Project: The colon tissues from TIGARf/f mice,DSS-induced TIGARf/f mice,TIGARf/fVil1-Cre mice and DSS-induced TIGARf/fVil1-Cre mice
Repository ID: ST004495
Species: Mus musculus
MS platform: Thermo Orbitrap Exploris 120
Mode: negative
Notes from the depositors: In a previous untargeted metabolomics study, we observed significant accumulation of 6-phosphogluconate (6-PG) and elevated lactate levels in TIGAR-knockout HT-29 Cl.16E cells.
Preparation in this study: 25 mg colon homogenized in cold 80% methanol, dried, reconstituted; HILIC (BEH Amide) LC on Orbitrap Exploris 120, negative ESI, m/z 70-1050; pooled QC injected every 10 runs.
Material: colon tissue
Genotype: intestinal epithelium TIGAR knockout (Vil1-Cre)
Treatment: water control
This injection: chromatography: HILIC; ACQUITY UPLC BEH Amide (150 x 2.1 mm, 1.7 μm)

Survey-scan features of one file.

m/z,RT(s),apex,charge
204.1241,217,1.7e5,-
458.3484,217,1.8e5,1
552.2732,218,3.1e5,1
247.8923,218,4.0e5,-
528.2731,219,1.0e6,1
761.5812,219,5.3e5,1
253.2173,219,4.3e5,1
244.8969,219,2.4e5,-
759.5656,219,1.7e5,1
506.2887,219,3.6e5,1
216.8804,220,1.0e6,-
214.7831,220,3.0e5,-
212.7858,220,1.5e5,-
407.2798,220,9.4e5,1
218.8765,220,6.1e5,-
144.8664,220,5.2e5,-
467.3012,220,4.7e5,1
217.8782,220,2.8e5,-
171.8852,221,3.5e5,-
216.7806,221,3.0e5,-
483.2727,221,2.3e5,1
218.7784,221,1.3e5,-
190.8593,221,6.7e5,-
146.8635,221,4.2e5,-
192.8563,221,4.2e5,-
201.8478,221,4.2e5,-
136.8631,221,2.2e5,-
220.8732,221,1.9e5,-
165.8374,221,5.6e5,-
163.8403,221,5.6e5,-
266.9154,221,1.9e5,-
175.8284,221,1.6e5,-
176.8260,221,6.7e5,-
227.2016,222,5.0e5,1
111.0200,222,7.9e5,-
110.0247,222,5.5e5,-
189.0670,222,3.5e5,1
94.9808,223,5.8e5,-
152.0353,223,3.5e5,1
301.0207,223,1.9e5,-
347.0469,223,1.7e5,-
357.0546,223,1.5e5,-
111.0200,223,9.8e5,1
325.0653,223,7.9e5,1
112.9856,223,7.1e5,-
153.0306,223,3.2e5,-
79.9573,223,2.9e5,-
367.0448,223,3.0e5,1
328.0399,223,2.3e5,-
225.1861,223,2.1e5,-
140.0354,223,1.5e5,-
326.1107,224,9.7e5,1
112.0516,224,8.0e5,1
180.0337,224,1.5e5,-
329.0850,224,1.4e5,-
302.0662,224,1.0e6,1
428.0864,224,5.2e5,-
369.1038,224,1.6e5,-
82.3890,225,6.1e5,-
79.3869,225,4.7e5,-
169.8340,225,7.5e5,-
81.9471,225,6.9e5,-
120.0316,225,4.3e5,-
602.3459,225,2.7e5,-
203.0872,225,2.6e5,-
819.5232,225,1.8e5,-
167.8369,226,5.9e5,-
171.8309,226,3.1e5,-
203.0817,226,1.6e5,-
87.0087,226,5.9e5,-
641.0905,226,1.8e5,-
81.9471,226,7.2e5,-
79.3869,226,6.1e5,-
79.4973,226,4.2e5,-
677.4951,226,4.1e5,1
82.0586,226,2.7e5,-
93.0207,226,2.6e5,-
825.4699,226,2.5e5,-
723.5031,226,2.1e5,1
798.4495,226,2.1e5,1
79.6088,226,1.7e5,-
585.3529,226,1.7e5,1
82.5005,226,1.5e5,-
664.3807,226,1.3e5,-
82.3891,227,7.9e5,-
759.4207,227,2.4e5,1
795.4323,227,1.7e5,1
199.1704,227,1.6e5,-
538.3515,227,3.8e5,1
757.4228,227,2.1e5,1
763.5092,227,1.5e5,1
580.3620,227,7.6e5,1
565.3623,227,2.5e5,-
813.5353,227,2.4e5,1
636.4245,227,1.7e5,-
315.0023,228,1.7e5,-
136.0286,228,1.5e5,-
182.9301,228,1.3e5,-
220.0088,228,6.5e5,-
119.9470,228,5.3e5,-
293.0517,228,4.1e5,-
92.0254,228,2.6e5,-
192.9898,228,2.4e5,-
121.9441,228,2.0e5,-
293.0205,228,1.9e5,-
232.9993,228,1.8e5,-
92.9280,228,1.7e5,-
610.4088,228,1.6e5,1
578.3465,228,6.1e5,1
207.9533,228,5.0e5,-
136.8917,228,2.4e5,-
217.0340,228,2.2e5,-
630.3617,229,1.7e5,1
537.3309,229,6.3e5,1
480.3092,229,3.5e5,1
101.0244,229,1.3e5,-
557.3209,229,3.9e5,-
608.3934,229,3.1e5,1
530.3018,229,3.1e5,1
636.3492,229,2.5e5,1
171.8343,229,1.7e5,-
626.3462,230,2.6e5,-
596.3935,230,1.8e5,1
82.2776,230,4.6e5,-
606.3778,230,2.1e5,1
218.0459,230,1.3e5,-
740.3701,231,2.5e5,1
466.0906,231,2.0e5,2
552.3303,231,1.6e5,1
604.3619,231,4.4e5,1
508.3406,231,8.5e5,1
558.3336,231,7.9e5,1
664.3806,231,7.2e5,1
585.3522,232,8.9e5,1
563.3468,232,4.3e5,1
640.3363,232,1.5e5,-
556.3183,232,1.9e5,-
191.8581,232,1.4e5,-
662.3650,232,1.8e5,1
245.8948,232,7.7e5,-
197.8522,232,6.9e5,-
132.8679,232,6.6e5,-
195.8552,232,5.1e5,-
216.8804,232,4.4e5,-
176.8260,232,4.0e5,-
165.8374,232,3.5e5,-
199.8498,232,3.5e5,-
163.8403,232,3.3e5,-
218.8765,232,2.8e5,-
171.8312,232,2.7e5,-
190.8592,232,2.6e5,-
506.3251,232,2.3e5,1
268.9198,232,2.0e5,-
144.8664,232,1.9e5,-
201.8478,232,1.8e5,-
146.8635,232,1.7e5,-
189.8615,232,1.6e5,-
192.8563,232,1.5e5,-
464.3147,233,4.5e5,1
526.3146,233,1.3e5,-
566.3458,233,1.3e5,1
131.0714,234,8.8e5,1
561.3312,234,3.6e5,1
582.3422,234,2.6e5,-
392.1195,234,2.2e5,-
140.9863,234,2.2e5,-
504.3094,234,2.0e5,1
171.9864,234,1.5e5,-
729.4698,234,1.4e5,1
467.3008,234,1.4e5,1
566.3830,234,3.0e5,1
639.3248,234,1.9e5,-
171.0564,234,1.6e5,-
129.0194,235,8.6e5,1
712.3355,235,4.9e5,1
1049.6783,235,4.8e5,-
191.0197,235,4.3e5,1
498.3548,235,3.1e5,1
612.3053,235,3.1e5,1
238.9482,235,3.1e5,-
211.9292,235,2.9e5,-
524.2782,235,2.5e5,1
652.3233,235,2.4e5,1
718.3525,235,2.4e5,1
470.3233,235,2.0e5,-
112.9856,235,7.3e5,-
99.0088,235,2.9e5,-
425.1226,235,2.5e5,-
89.0244,235,2.5e5,-
513.3112,236,4.7e5,1
500.2781,236,6.5e5,1
116.9286,236,3.4e5,-
169.8341,236,8.3e5,-
167.8371,236,6.4e5,-
216.8804,236,6.2e5,-
460.2828,236,1.4e5,-
245.8948,236,1.1e6,-
218.8765,236,3.4e5,-
189.8616,236,2.1e5,-
191.8581,236,1.6e5,-
